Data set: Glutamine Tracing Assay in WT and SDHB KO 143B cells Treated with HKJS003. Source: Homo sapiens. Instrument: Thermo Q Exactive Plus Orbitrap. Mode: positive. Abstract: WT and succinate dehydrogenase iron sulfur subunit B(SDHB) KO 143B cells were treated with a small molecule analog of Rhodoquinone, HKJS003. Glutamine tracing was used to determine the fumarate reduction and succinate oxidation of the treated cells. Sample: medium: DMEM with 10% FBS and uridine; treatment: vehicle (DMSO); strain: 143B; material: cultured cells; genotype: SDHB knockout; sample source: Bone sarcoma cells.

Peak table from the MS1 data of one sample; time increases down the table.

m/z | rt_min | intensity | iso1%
357.147 | 4.68 | 3.4e4 | -
84.045 | 4.71 | 4.5e4 | -
320.077 | 4.71 | 4.3e4 | -
96.056 | 4.71 | 4.2e4 | -
82.066 | 4.71 | 3.9e4 | -
86.061 | 4.73 | 5.2e5 | -
137.046 | 4.73 | 3.2e5 | -
355.159 | 4.73 | 1.3e5 | -
114.073 | 4.73 | 9.0e4 | -
100.051 | 4.73 | 6.8e4 | -
388.342 | 4.73 | 6.8e4 | -
383.217 | 4.73 | 6.5e4 | -
228.123 | 4.73 | 6.4e4 | -
114.027 | 4.73 | 6.1e4 | -
158.986 | 4.73 | 5.8e4 | -
365.207 | 4.73 | 5.0e4 | -
103.087 | 4.73 | 4.3e4 | -
129.066 | 4.73 | 3.7e4 | -
175.087 | 4.75 | 2.6e5 | -
152.022 | 4.75 | 1.6e5 | -
333.177 | 4.75 | 1.5e5 | -
366.152 | 4.75 | 6.7e4 | -
154.123 | 4.75 | 4.4e4 | -
120.066 | 4.75 | 3.5e4 | -
171.076 | 4.78 | 4.4e5 | -
237.087 | 4.78 | 3.3e5 | -
141.102 | 4.78 | 5.8e4 | -
172.170 | 4.78 | 5.8e4 | -
86.072 | 4.78 | 5.2e4 | -
182.081 | 4.78 | 4.0e4 | -
120.075 | 4.80 | 3.0e5 | -
215.139 | 4.80 | 2.6e5 | -
325.154 | 4.80 | 2.0e5 | -
226.082 | 4.80 | 8.6e4 | -
291.049 | 4.80 | 7.3e4 | -
94.046 | 4.80 | 6.8e4 | -
140.107 | 4.80 | 6.4e4 | -
85.029 | 4.80 | 4.9e4 | -
104.037 | 4.80 | 4.3e4 | -
195.088 | 4.82 | 2.0e5 | -
221.149 | 4.82 | 1.4e5 | -
157.097 | 4.82 | 7.8e4 | -
155.093 | 4.82 | 6.9e4 | -
786.601 | 4.85 | 3.6e5 | 45
72.081 | 4.85 | 3.0e5 | -
146.081 | 4.85 | 2.6e5 | -
758.569 | 4.85 | 1.6e5 | 47
276.126 | 4.85 | 1.3e5 | -
275.075 | 4.85 | 1.3e5 | -
226.024 | 4.85 | 1.2e5 | -
370.154 | 4.85 | 9.3e4 | -
155.154 | 4.85 | 9.2e4 | -
144.102 | 4.85 | 8.1e4 | -
782.567 | 4.85 | 8.0e4 | -
130.123 | 4.85 | 6.7e4 | -
74.100 | 4.85 | 5.3e4 | -
128.082 | 4.85 | 4.9e4 | -
746.606 | 4.87 | 3.6e5 | 57
235.081 | 4.87 | 3.1e5 | -
178.087 | 4.87 | 2.6e5 | -
89.055 | 4.87 | 2.5e5 | -
148.076 | 4.87 | 2.4e5 | -
194.085 | 4.87 | 2.2e5 | -
121.065 | 4.87 | 1.9e5 | -
196.111 | 4.87 | 1.6e5 | -
93.070 | 4.87 | 1.3e5 | -
350.121 | 4.87 | 1.3e5 | -
762.591 | 4.87 | 1.3e5 | -
298.115 | 4.87 | 9.8e4 | -
733.557 | 4.87 | 9.3e4 | -
478.147 | 4.87 | 7.2e4 | -
178.119 | 4.87 | 7.0e4 | -
154.097 | 4.87 | 6.2e4 | -
144.175 | 4.87 | 5.6e4 | -
115.073 | 4.87 | 5.5e4 | -
95.086 | 4.87 | 5.2e4 | -
121.078 | 4.90 | 5.0e5 | -
116.072 | 4.90 | 2.5e5 | -
102.047 | 4.90 | 2.1e5 | -
119.073 | 4.90 | 1.9e5 | -
105.070 | 4.90 | 1.7e5 | -
328.139 | 4.90 | 1.6e5 | -
77.039 | 4.90 | 1.6e5 | -
774.637 | 4.90 | 1.5e5 | 42
718.574 | 4.90 | 1.5e5 | 44
387.085 | 4.90 | 1.5e5 | -
136.022 | 4.90 | 1.3e5 | -
155.129 | 4.90 | 1.2e5 | -
404.218 | 4.90 | 1.1e5 | -
270.109 | 4.90 | 9.6e4 | -
132.081 | 4.90 | 9.4e4 | -
704.578 | 4.90 | 8.4e4 | -
345.087 | 4.90 | 7.7e4 | -
275.103 | 4.90 | 4.8e4 | -
264.125 | 4.90 | 4.0e4 | -
241.155 | 4.92 | 4.2e5 | -
188.068 | 4.92 | 3.8e5 | -
218.093 | 4.92 | 2.1e5 | -
788.614 | 4.92 | 1.6e5 | 48
161.108 | 4.92 | 1.5e5 | -
318.300 | 4.92 | 1.2e5 | -
172.076 | 4.92 | 1.0e5 | -
189.123 | 4.92 | 9.9e4 | -
87.092 | 4.92 | 8.9e4 | -
184.073 | 4.92 | 8.0e4 | -
768.589 | 4.92 | 6.4e4 | -
264.030 | 4.92 | 6.3e4 | -
192.102 | 4.92 | 6.3e4 | -
209.069 | 4.92 | 5.4e4 | -
164.107 | 4.92 | 5.1e4 | -
761.589 | 4.94 | 3.3e5 | -
166.107 | 4.94 | 2.4e5 | -
454.120 | 4.94 | 2.3e5 | 27
267.059 | 4.94 | 2.1e5 | -
166.017 | 4.94 | 1.5e5 | -
120.038 | 4.94 | 1.2e5 | -
276.144 | 4.94 | 1.0e5 | -
397.111 | 4.94 | 1.0e5 | -
409.067 | 4.94 | 8.5e4 | -
168.066 | 4.94 | 8.0e4 | -
186.124 | 4.94 | 7.9e4 | -
316.285 | 4.94 | 7.6e4 | -
476.102 | 4.94 | 7.5e4 | -
518.214 | 4.94 | 7.0e4 | -
380.337 | 4.94 | 5.3e4 | -
83.061 | 4.97 | 5.0e5 | -
244.064 | 4.97 | 1.9e5 | -
236.073 | 4.97 | 1.8e5 | -
120.090 | 4.97 | 1.7e5 | -
142.159 | 4.97 | 1.4e5 | -
261.121 | 4.97 | 1.3e5 | -
120.071 | 4.97 | 1.1e5 | -
449.010 | 4.97 | 9.3e4 | -
304.059 | 4.97 | 8.9e4 | -
208.064 | 4.97 | 7.3e4 | -
145.097 | 4.97 | 6.8e4 | -
96.064 | 4.97 | 5.9e4 | -
228.123 | 4.97 | 5.7e4 | -
138.103 | 4.97 | 5.2e4 | -
316.137 | 4.99 | 1.4e5 | -
144.066 | 4.99 | 1.0e5 | -
421.138 | 4.99 | 6.8e4 | -
114.111 | 4.99 | 6.3e4 | -
336.311 | 4.99 | 4.7e4 | -
236.060 | 4.99 | 3.9e4 | -
214.065 | 5.02 | 7.4e4 | -
87.056 | 5.02 | 4.6e4 | -
294.155 | 5.04 | 3.2e5 | -
229.155 | 5.04 | 2.6e5 | -
255.145 | 5.04 | 1.2e5 | -
252.049 | 5.04 | 8.2e4 | -
289.041 | 5.04 | 5.3e4 | -
365.207 | 5.04 | 4.4e4 | -
198.113 | 5.04 | 4.4e4 | -
72.045 | 5.04 | 3.9e4 | -
126.066 | 5.06 | 1.5e5 | -
141.114 | 5.06 | 1.4e5 | -
118.089 | 5.06 | 1.3e5 | -
145.134 | 5.06 | 7.2e4 | -
183.088 | 5.06 | 6.8e4 | -
319.284 | 5.06 | 3.1e4 | -
177.114 | 5.06 | 2.9e4 | -
236.164 | 5.06 | 2.8e4 | -
129.103 | 5.09 | 4.4e5 | 8
122.072 | 5.09 | 1.2e5 | -
428.276 | 5.09 | 8.0e4 | -
393.298 | 5.09 | 3.7e4 | -
186.222 | 5.09 | 3.5e4 | -
663.454 | 5.09 | 2.6e4 | -
90.092 | 5.11 | 4.8e5 | -
189.074 | 5.11 | 1.2e5 | -
250.043 | 5.11 | 8.7e4 | -
163.098 | 5.11 | 3.9e4 | -
137.059 | 5.11 | 3.7e4 | -
432.280 | 5.11 | 3.6e4 | -
241.180 | 5.14 | 4.5e4 | -
118.081 | 5.14 | 4.0e4 | -
143.118 | 5.14 | 3.3e4 | -
212.033 | 5.14 | 3.2e4 | -
436.342 | 5.14 | 3.2e4 | -
140.095 | 5.14 | 3.2e4 | -
132.166 | 5.14 | 2.8e4 | -
141.051 | 5.16 | 3.7e4 | -
590.427 | 5.16 | 3.2e4 | -
83.086 | 5.16 | 3.2e4 | -
151.035 | 5.16 | 3.1e4 | -
533.443 | 5.16 | 2.4e4 | -
128.954 | 5.18 | 3.4e5 | -
200.176 | 5.18 | 2.1e5 | -
144.928 | 5.18 | 1.2e5 | -
139.040 | 5.18 | 9.7e4 | -
105.045 | 5.18 | 8.0e4 | -
416.374 | 5.18 | 6.7e4 | -
105.111 | 5.18 | 4.3e4 | -
232.170 | 5.18 | 3.5e4 | -
206.040 | 5.18 | 3.4e4 | -
455.188 | 5.18 | 3.3e4 | -
207.018 | 5.18 | 3.2e4 | -
284.331 | 5.18 | 2.9e4 | -
137.046 | 5.21 | 2.4e5 | -
